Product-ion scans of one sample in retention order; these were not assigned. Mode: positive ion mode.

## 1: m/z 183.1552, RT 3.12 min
Mz = np.array([72.079,88.944,89.938,97.968,100.944,102.059,108.956,113.963,115.958,135.862,141.959,142.964,148.975,156.139,159.974,160.971])
int = np.array([21,3,6,6,4,3,5,14,3,3,33,3,7,100,20,5])

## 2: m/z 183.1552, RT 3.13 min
Mz = np.array([72.079,72.937,73.083,88.933,89.940,90.946,95.089,97.970,100.942,102.943,108.972,113.963,114.965,118.974,124.076,125.099,130.963,131.970,138.133,141.064,141.959,142.965,148.975,156.139,157.142,159.840,159.969,165.072,165.094,166.044,167.119,177.983])
int = np.array([24,11,6,3,9,6,4,14,4,4,4,17,4,4,3,4,4,3,5,4,42,9,3,100,9,3,30,5,5,4,4,5])

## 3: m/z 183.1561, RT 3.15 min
Mz = np.array([72.081,72.935,72.947,85.061,92.934,95.048,96.906,97.965,106.942,112.974,113.963,123.075,124.036,125.017,127.079,130.965,131.973,132.935,141.958,156.137,157.142,159.971,160.965,163.038,165.093,166.044])
int = np.array([51,11,6,4,4,4,4,6,4,3,35,4,5,4,4,6,13,4,46,100,14,75,7,4,6,3])

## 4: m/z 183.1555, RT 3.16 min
Mz = np.array([72.079,89.940,97.966,107.088,113.964,115.979,130.059,131.974,141.960,156.138,157.144,159.969,166.952])
int = np.array([29,4,5,3,9,6,3,3,33,100,8,26,5])

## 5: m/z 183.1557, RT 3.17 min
Mz = np.array([72.081,72.937,72.953,73.068,97.968,99.947,106.942,112.954,113.960,120.089,127.094,141.959,148.978,153.132,156.138,157.148,159.936,159.971,167.057])
int = np.array([52,13,4,4,12,4,5,9,10,4,4,60,3,8,100,10,4,29,5])

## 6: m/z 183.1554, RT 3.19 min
Mz = np.array([72.082,72.937,74.966,82.029,85.066,89.940,90.948,97.931,97.969,102.947,113.962,115.982,117.960,130.967,131.975,141.114,141.959,142.959,148.975,149.002,151.972,156.138,157.140,159.966,160.975,164.970,165.093,167.081,177.969])
int = np.array([51,16,3,4,9,4,4,4,12,3,19,4,4,6,14,3,55,4,4,5,3,100,11,44,5,3,5,3,5])

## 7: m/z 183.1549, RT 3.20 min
Mz = np.array([72.081,72.942,85.067,90.950,97.971,99.949,101.941,106.940,111.946,112.955,113.963,113.980,114.933,119.092,130.966,131.975,141.956,142.962,156.138,159.971,183.152])
int = np.array([69,7,5,5,16,5,3,3,4,7,11,3,3,4,9,4,54,3,100,30,38])

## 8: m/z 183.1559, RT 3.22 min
Mz = np.array([72.081,72.935,85.929,88.933,89.936,97.135,97.966,107.950,111.910,113.962,123.075,127.909,131.978,136.953,141.958,147.164,156.139,156.172,157.150,159.967,165.087,177.978])
int = np.array([30,11,4,4,5,3,18,4,4,9,4,4,5,4,33,3,100,4,3,15,6,8])

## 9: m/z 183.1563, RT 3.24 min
Mz = np.array([72.080,72.935,73.085,75.045,79.000,85.063,90.947,93.068,95.085,97.967,102.951,106.944,108.958,111.948,113.963,125.032,126.050,131.977,141.959,142.051,142.955,147.970,156.138,157.140,159.971,160.968])
int = np.array([61,7,11,4,4,7,11,4,6,23,6,4,5,4,13,3,5,13,64,4,5,4,100,14,59,5])

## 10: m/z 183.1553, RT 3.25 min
Mz = np.array([72.080,72.092,72.937,85.064,90.946,97.967,109.064,112.953,113.963,113.980,114.965,115.984,124.959,131.973,132.945,141.959,148.982,148.991,149.987,156.137,159.969])
int = np.array([36,13,8,6,5,6,4,7,9,3,5,4,4,4,4,52,8,6,4,100,21])

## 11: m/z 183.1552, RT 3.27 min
Mz = np.array([72.080,72.094,72.936,94.066,97.022,97.969,99.951,102.091,110.096,112.955,113.962,125.965,125.983,130.963,131.973,141.959,141.982,147.973,148.987,149.860,156.138,157.143,159.969,164.078,178.010])
int = np.array([49,13,6,4,4,8,5,3,4,6,17,4,3,4,7,42,4,4,4,4,100,5,36,3,4])

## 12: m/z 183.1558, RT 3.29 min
Mz = np.array([70.976,72.008,72.080,72.935,73.090,85.063,89.937,90.948,97.969,99.955,113.964,116.941,124.111,131.974,132.951,137.105,141.958,148.983,150.959,151.082,156.138,157.125,159.971,164.032,164.965,166.106,177.978])
int = np.array([3,3,52,18,4,4,4,3,13,4,6,5,3,9,4,5,40,4,3,3,100,5,42,4,4,4,7])

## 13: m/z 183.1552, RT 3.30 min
Mz = np.array([71.964,72.081,72.937,88.927,89.931,90.944,97.969,102.949,107.047,107.950,108.964,112.958,113.963,114.961,117.955,124.952,128.946,131.971,133.953,136.958,137.098,141.076,141.961,141.989,147.118,150.955,155.148,156.138,157.140,159.969,160.003,170.025,177.974])
int = np.array([5,31,17,3,7,4,17,6,4,3,5,3,26,3,3,3,3,6,3,4,3,4,41,4,3,3,5,100,10,37,4,4,7])

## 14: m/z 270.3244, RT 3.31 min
Mz = np.array([81.068,84.961,99.079,99.099,121.122,150.936,152.003,158.190,167.945,168.943,169.945,174.987,186.960,194.063,209.099,210.968,222.005,236.276,240.142,255.159])
int = np.array([5,5,11,5,4,17,7,14,5,32,5,5,5,5,8,100,5,5,5,5])

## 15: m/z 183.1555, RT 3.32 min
Mz = np.array([72.083,72.936,89.939,90.944,97.971,98.968,106.953,113.963,114.933,119.083,125.963,129.959,141.958,142.960,147.973,148.976,149.097,153.129,156.139,157.148,159.970,165.085,177.977])
int = np.array([58,12,5,3,23,5,4,46,5,6,5,4,97,5,6,11,5,6,100,9,37,4,17])

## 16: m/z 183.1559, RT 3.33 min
Mz = np.array([72.079,72.936,82.908,85.041,85.062,87.948,97.966,100.942,112.955,130.970,137.098,137.134,139.013,141.957,142.957,148.975,149.102,156.139,157.143,157.168,159.968,160.967,177.984])
int = np.array([32,6,4,4,7,3,12,4,5,5,4,4,4,29,6,9,3,100,5,3,13,5,3])

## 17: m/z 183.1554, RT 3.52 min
Mz = np.array([72.083,72.936,85.063,88.929,90.946,97.966,100.942,112.954,113.964,122.069,127.018,130.969,131.975,136.949,139.086,141.090,141.918,141.957,148.973,156.137,156.170,157.143,158.143,159.970,160.973,163.038,165.093,170.049,177.975])
int = np.array([11,20,8,9,4,13,7,13,40,6,5,4,12,4,6,5,3,54,4,100,5,9,3,56,5,5,3,5,4])

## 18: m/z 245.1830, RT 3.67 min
Mz = np.array([73.030,80.948,88.912,91.037,109.062,115.039,129.077,133.048,154.122,155.113,167.093,168.100,170.038,175.078,185.092,199.004,209.193,213.003])
int = np.array([11,12,11,13,14,100,10,20,13,12,11,8,13,9,9,10,13,9])

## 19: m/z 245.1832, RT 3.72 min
Mz = np.array([72.933,73.025,82.029,114.059,115.040,116.874,133.048,137.091,142.917,149.182,151.074,167.073,169.084,183.139,185.059,200.918,200.960,201.104,202.969,210.120,211.138,222.002,222.987,227.198])
int = np.array([15,11,11,11,100,7,38,9,5,12,10,7,17,9,8,6,9,7,7,6,9,6,13,7])

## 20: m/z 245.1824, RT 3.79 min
Mz = np.array([71.086,73.023,115.039,123.119,133.048,141.086,153.094,155.103,179.989,183.174,184.910,185.048,185.127,195.139,204.922,209.150,227.153,229.144])
int = np.array([14,5,100,9,41,7,5,11,8,9,8,8,8,7,8,9,5,6])

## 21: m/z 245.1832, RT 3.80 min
Mz = np.array([71.085,73.025,85.065,115.038,118.037,133.050,135.108,147.118,155.101,157.063,169.086,184.073,185.048,185.094,185.116,190.167,210.114,221.982,226.222,227.187,229.129])
int = np.array([14,14,13,100,10,53,11,12,8,10,10,10,10,8,6,12,9,11,12,23,5])

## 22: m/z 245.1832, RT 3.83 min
Mz = np.array([95.082,98.988,103.027,115.039,125.032,127.074,133.049,133.075,149.911,151.053,169.088,173.093,180.178,181.127,184.910,193.123,209.078,218.086,221.905,222.945,222.993,227.195,228.123])
int = np.array([6,8,9,100,9,9,23,7,5,9,7,7,6,6,6,9,6,6,5,6,17,8,14])

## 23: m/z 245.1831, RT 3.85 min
Mz = np.array([85.065,91.957,105.071,115.037,116.042,133.045,150.091,155.108,169.086,169.109,169.132,184.087,192.160,193.120,196.045,200.991,202.123,205.022,211.135,214.092,226.171,227.180])
int = np.array([14,14,9,100,11,24,13,9,23,14,12,11,7,13,10,14,8,11,21,6,15,10])

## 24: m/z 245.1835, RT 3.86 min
Mz = np.array([73.032,83.085,101.059,115.038,132.965,133.049,149.073,150.977,151.043,151.109,183.163,185.035,200.113,210.149,213.008,227.130,228.194,228.236,231.025])
int = np.array([27,9,16,100,7,17,6,4,10,10,8,7,8,7,10,13,6,14,7])

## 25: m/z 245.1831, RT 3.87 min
Mz = np.array([82.074,113.052,115.038,117.975,133.047,134.109,137.135,140.185,150.999,155.106,168.975,169.080,190.170,192.184,196.012,203.111,205.030,211.135,222.945,228.230,229.151])
int = np.array([7,8,100,8,45,7,7,9,6,6,4,13,7,6,8,11,7,8,4,7,15])

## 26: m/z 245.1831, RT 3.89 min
Mz = np.array([73.030,81.072,115.039,115.978,123.068,123.983,133.051,161.137,162.962,183.104,185.040,210.169,211.132,217.101,221.994,226.175])
int = np.array([19,16,100,14,21,14,27,10,8,11,14,7,8,10,10,12])

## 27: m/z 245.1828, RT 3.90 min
Mz = np.array([73.028,107.092,115.039,119.085,125.097,127.072,127.961,133.051,147.113,155.071,155.103,157.110,170.072,174.098,193.120,196.146,200.108,201.178,209.901,211.134,214.811,227.084,227.194,227.975,228.110,229.137])
int = np.array([17,4,100,6,7,5,7,40,8,10,7,8,5,7,9,6,5,7,7,10,3,8,22,8,5,13])

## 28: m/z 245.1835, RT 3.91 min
Mz = np.array([115.040,116.042,132.972,133.049,134.056,135.117,140.112,160.966,168.110,195.000,211.132,217.128,225.037,226.183])
int = np.array([100,8,7,37,4,4,7,4,7,5,5,6,5,6])

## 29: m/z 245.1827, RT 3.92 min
Mz = np.array([71.084,115.040,126.028,127.943,133.049,135.089,141.095,153.092,157.083,165.077,169.082,173.123,181.159,200.144,205.005,208.165,209.156,226.052,226.186])
int = np.array([15,100,9,10,82,10,5,10,9,11,26,17,12,13,7,9,19,10,8])

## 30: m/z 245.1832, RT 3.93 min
Mz = np.array([71.083,73.032,91.996,93.068,106.087,113.069,113.131,115.038,133.051,144.989,168.941,169.088,184.060,185.040,185.991,186.113,187.134,191.185,203.032,217.172,221.014,221.035,222.029,227.135,227.165,231.152])
int = np.array([10,11,8,11,8,8,4,100,35,5,6,16,8,7,6,4,8,7,9,8,6,9,9,6,9,6])

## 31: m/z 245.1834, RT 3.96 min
Mz = np.array([71.082,73.026,73.045,97.067,115.038,115.059,123.081,127.074,133.050,146.879,150.055,151.104,157.160,178.974,180.173,183.139,185.081,185.971,186.075,188.944,195.014,203.003,204.007,210.108,221.902,226.183,226.219,226.943,229.219])
int = np.array([11,17,12,8,100,4,13,7,82,4,8,8,3,7,8,5,4,6,10,8,4,8,4,6,5,14,5,5,5])

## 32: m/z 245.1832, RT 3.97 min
Mz = np.array([105.997,115.040,116.044,121.100,133.047,143.085,145.114,155.068,169.088,173.980,185.078,186.061,191.183,208.949,227.182])
int = np.array([6,100,8,7,38,7,5,6,18,4,7,7,7,4,13])

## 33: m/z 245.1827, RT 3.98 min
Mz = np.array([71.083,74.031,97.024,111.043,111.083,115.038,116.046,119.090,133.051,169.079,184.152,184.908,191.180,193.112,194.992,198.970,200.955,201.144,204.991,209.199,227.183,228.113])
int = np.array([8,7,5,5,5,100,5,5,17,10,4,6,4,5,6,4,3,4,3,7,3,9])

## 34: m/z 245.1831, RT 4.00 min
Mz = np.array([101.064,115.038,115.080,122.938,133.050,135.122,163.109,169.091,173.114,185.119,188.166,193.156,203.131,222.000,222.062,227.093])
int = np.array([11,100,5,8,37,12,11,11,10,13,12,10,6,19,9,16])

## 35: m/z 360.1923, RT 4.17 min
Mz = np.array([105.033,163.076,164.079])
int = np.array([10,100,12])

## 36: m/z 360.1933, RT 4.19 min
Mz = np.array([105.032,163.076,164.079])
int = np.array([10,100,11])

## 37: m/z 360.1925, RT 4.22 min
Mz = np.array([105.033,163.076,164.078])
int = np.array([13,100,13])

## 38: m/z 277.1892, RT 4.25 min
Mz = np.array([82.067,83.020,91.058,105.069,107.070,117.067,145.101,149.022,149.048,155.093,159.079,159.117,161.097,168.097,170.864,177.090,177.127,178.074,183.118,191.083,201.125,202.135,203.116,217.153,218.179,218.859,221.115,221.143,222.121,224.897,233.130,235.170,236.170,236.192,249.052,259.180])
int = np.array([3,7,7,10,3,7,6,10,3,3,4,15,27,8,3,6,7,3,17,5,9,5,7,13,7,3,41,15,19,4,27,100,14,6,3,5])

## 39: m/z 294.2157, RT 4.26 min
Mz = np.array([105.070,131.085,161.096,162.099,171.114,183.118,203.108,204.110,209.117,217.155,221.120,237.113,238.146,277.180,278.186])
int = np.array([10,3,100,11,7,3,39,7,4,3,22,16,5,21,4])

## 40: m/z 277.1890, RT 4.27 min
Mz = np.array([76.965,97.100,105.069,117.070,119.086,123.128,146.932,147.044,149.026,159.082,159.118,161.096,164.921,166.046,173.135,175.115,177.089,179.104,179.131,183.117,202.134,203.106,216.177,218.104,218.159,221.116,222.122,227.984,228.882,231.176,233.129,235.172,236.172,236.875,236.985,259.162])
int = np.array([4,4,21,4,4,5,5,7,22,7,11,34,4,5,7,4,16,8,4,14,4,4,3,4,5,63,12,4,4,4,21,100,19,4,4,7])

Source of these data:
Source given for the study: eudicotyledons
Mass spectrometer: Maxis II q-TOF
Preparation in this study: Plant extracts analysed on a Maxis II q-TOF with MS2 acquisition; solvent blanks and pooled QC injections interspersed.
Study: Various plant parts
Keywords: Euphorbia, LC-MS
Accession: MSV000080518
